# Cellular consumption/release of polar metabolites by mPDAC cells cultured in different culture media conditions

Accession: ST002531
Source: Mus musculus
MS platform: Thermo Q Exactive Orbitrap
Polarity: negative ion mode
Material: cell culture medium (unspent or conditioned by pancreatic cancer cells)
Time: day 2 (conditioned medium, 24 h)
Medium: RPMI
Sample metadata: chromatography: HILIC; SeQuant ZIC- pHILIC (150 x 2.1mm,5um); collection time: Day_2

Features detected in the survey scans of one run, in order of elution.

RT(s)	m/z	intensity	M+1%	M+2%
115	255.183	1.1e5	-	-
115	72.690	9.6e4	-	-
115	85.198	8.1e4	-	-
116	712.585	2.4e5	-	-
116	752.643	2.0e5	-	-
116	261.052	1.9e5	-	-
116	85.208	1.8e5	-	-
116	167.041	1.8e5	-	-
116	115.985	1.8e5	-	-
116	887.724	1.7e5	-	-
116	85.210	1.6e5	-	-
116	221.007	1.6e5	-	-
116	138.041	1.6e5	-	-
116	341.014	1.6e5	-	-
116	98.826	1.6e5	-	-
116	321.213	1.6e5	-	-
116	133.802	1.4e5	-	-
116	611.495	1.3e5	-	-
116	271.321	1.3e5	-	-
116	903.487	1.3e5	-	-
116	74.244	1.3e5	-	-
116	98.801	1.3e5	-	-
116	137.993	1.2e5	-	-
116	188.419	1.2e5	-	-
116	119.947	1.2e5	-	-
116	130.846	1.2e5	-	-
116	192.224	1.2e5	-	-
116	72.391	1.2e5	-	-
116	211.733	1.2e5	-	-
116	173.091	1.2e5	-	-
116	99.419	1.1e5	-	-
116	74.843	1.1e5	-	-
116	155.718	1.1e5	-	-
116	71.795	1.0e5	-	-
117	159.444	2.1e5	-	-
117	294.404	2.0e5	-	-
117	700.444	1.9e5	-	-
117	755.663	1.8e5	-	-
117	469.733	1.7e5	-	-
117	250.854	1.7e5	-	-
117	115.603	1.7e5	-	-
117	176.458	1.7e5	-	-
117	327.236	1.6e5	-	-
117	585.515	1.5e5	-	-
117	301.904	1.4e5	-	-
117	165.601	1.4e5	-	-
117	133.055	1.4e5	-	-
117	277.952	1.4e5	-	-
117	312.353	1.3e5	-	-
117	146.692	1.3e5	-	-
117	121.884	1.2e5	-	-
117	193.543	1.2e5	-	-
117	82.637	1.2e5	-	-
117	384.519	1.2e5	-	-
117	77.288	1.2e5	-	-
117	227.530	1.2e5	-	-
117	85.214	1.2e5	-	-
117	91.713	1.1e5	-	-
117	86.022	1.0e5	-	-
117	94.328	9.0e4	-	-
117	85.231	8.6e4	-	-
118	751.634	2.4e5	-	-
118	350.360	2.2e5	-	-
118	270.254	2.2e5	-	-
118	523.373	2.1e5	-	-
118	669.483	2.1e5	-	-
118	586.761	1.8e5	-	-
118	463.626	1.8e5	-	-
118	167.031	1.8e5	-	-
118	875.670	1.7e5	-	-
118	216.295	1.7e5	-	-
118	210.349	1.7e5	-	-
118	250.850	1.7e5	-	-
118	94.773	1.7e5	-	-
118	384.523	1.6e5	-	-
118	506.353	1.6e5	-	-
118	337.208	1.6e5	-	-
118	109.794	1.5e5	-	-
118	98.818	1.5e5	-	-
118	232.614	1.5e5	-	-
118	287.178	1.5e5	-	-
118	411.495	1.4e5	-	-
118	320.557	1.4e5	-	-
118	74.223	1.4e5	-	-
118	89.206	1.4e5	-	-
118	436.950	1.4e5	-	-
118	464.217	1.4e5	-	-
118	256.742	1.3e5	-	-
118	162.538	1.3e5	-	-
118	79.106	1.3e5	-	-
118	104.414	1.3e5	-	-
118	90.446	1.2e5	-	-
118	74.240	1.2e5	-	-
118	88.799	1.2e5	-	-
118	152.012	1.2e5	-	-
118	81.553	1.1e5	-	-
118	75.796	1.1e5	-	-
118	108.137	1.1e5	-	-
118	141.648	1.1e5	-	-
118	201.636	1.1e5	-	-
118	125.903	1.1e5	-	-
118	97.989	1.0e5	-	-
118	78.090	1.0e5	-	-
119	341.006	2.3e5	-	-
119	301.241	2.2e5	-	-
119	662.409	1.8e5	-	-
119	192.244	1.7e5	-	-
119	92.470	1.7e5	-	-
119	144.137	1.7e5	-	-
119	312.301	1.7e5	-	-
119	206.156	1.7e5	-	-
119	197.527	1.6e5	-	-
119	328.186	1.5e5	-	-
119	128.692	1.5e5	-	-
119	206.152	1.5e5	-	-
119	74.221	1.4e5	-	-
119	687.963	1.4e5	-	-
119	260.802	1.4e5	-	-
119	162.540	1.4e5	-	-
119	166.913	1.4e5	-	-
119	205.874	1.4e5	-	-
119	121.235	1.3e5	-	-
119	158.588	1.3e5	-	-
119	264.923	1.3e5	-	-
119	105.986	1.2e5	-	-
119	167.044	1.2e5	-	-
119	115.953	1.2e5	-	-
119	166.978	1.1e5	-	-
119	85.251	1.0e5	-	-
119	86.409	1.0e5	-	-
119	166.789	8.3e4	-	-
120	255.197	2.4e5	-	-
120	401.312	2.3e5	-	-
120	353.203	2.1e5	-	-
120	271.289	2.1e5	-	-
120	457.230	2.1e5	-	-
120	334.981	2.1e5	-	-
120	294.399	2.0e5	-	-
120	136.086	1.8e5	-	-
120	115.989	1.6e5	-	-
120	188.418	1.5e5	-	-
120	74.226	1.5e5	-	-
120	184.704	1.5e5	-	-
120	119.313	1.4e5	-	-
120	360.118	1.4e5	-	-
120	256.746	1.3e5	-	-
120	254.238	1.3e5	-	-
120	96.010	1.2e5	-	-
120	107.594	1.2e5	-	-
120	74.218	1.0e5	-	-
120	88.780	1.0e5	-	-
120	123.869	9.8e4	-	-
120	183.494	9.3e4	-	-
122	138.034	1.7e5	-	-
122	168.752	1.7e5	-	-
122	188.428	1.7e5	-	-
122	259.101	1.6e5	-	-
122	279.235	1.6e5	-	-
122	260.792	1.6e5	-	-
122	76.971	1.5e5	-	-
122	245.158	1.4e5	-	-
122	340.625	1.4e5	-	-
122	152.924	1.3e5	-	-
122	149.317	1.3e5	-	-
122	85.183	1.2e5	-	-
122	340.633	1.2e5	-	-
122	97.521	1.1e5	-	-
122	115.003	1.1e5	-	-
122	80.141	1.1e5	-	-
122	192.246	1.1e5	-	-
122	87.592	8.1e4	-	-
122	74.224	8.1e4	-	-
122	81.197	7.8e4	-	-
123	865.165	2.4e5	-	-
123	253.220	2.0e5	-	-
123	159.446	1.7e5	-	-
123	413.200	1.6e5	-	-
123	275.171	1.5e5	-	-
123	282.254	1.4e5	-	-
123	237.872	1.3e5	-	-
123	169.100	1.3e5	-	-
123	150.205	1.1e5	-	-
124	212.981	2.2e5	-	-
124	168.991	1.8e5	-	-
124	451.258	1.4e5	-	-
124	299.262	1.3e5	-	-
124	350.364	1.2e5	-	-
125	355.269	1.8e5	-	-
125	77.015	1.1e5	-	-
125	197.528	1.1e5	-	-
126	385.182	1.6e5	-	-
126	291.081	1.2e5	-	-
126	128.692	9.4e4	-	-
126	115.940	6.8e4	-	-
127	199.172	2.0e5	-	-
127	269.141	1.2e5	-	-
129	878.687	1.1e5	-	-
129	91.041	9.9e4	-	-
129	463.605	8.4e4	-	-
129	241.074	7.7e4	-	-
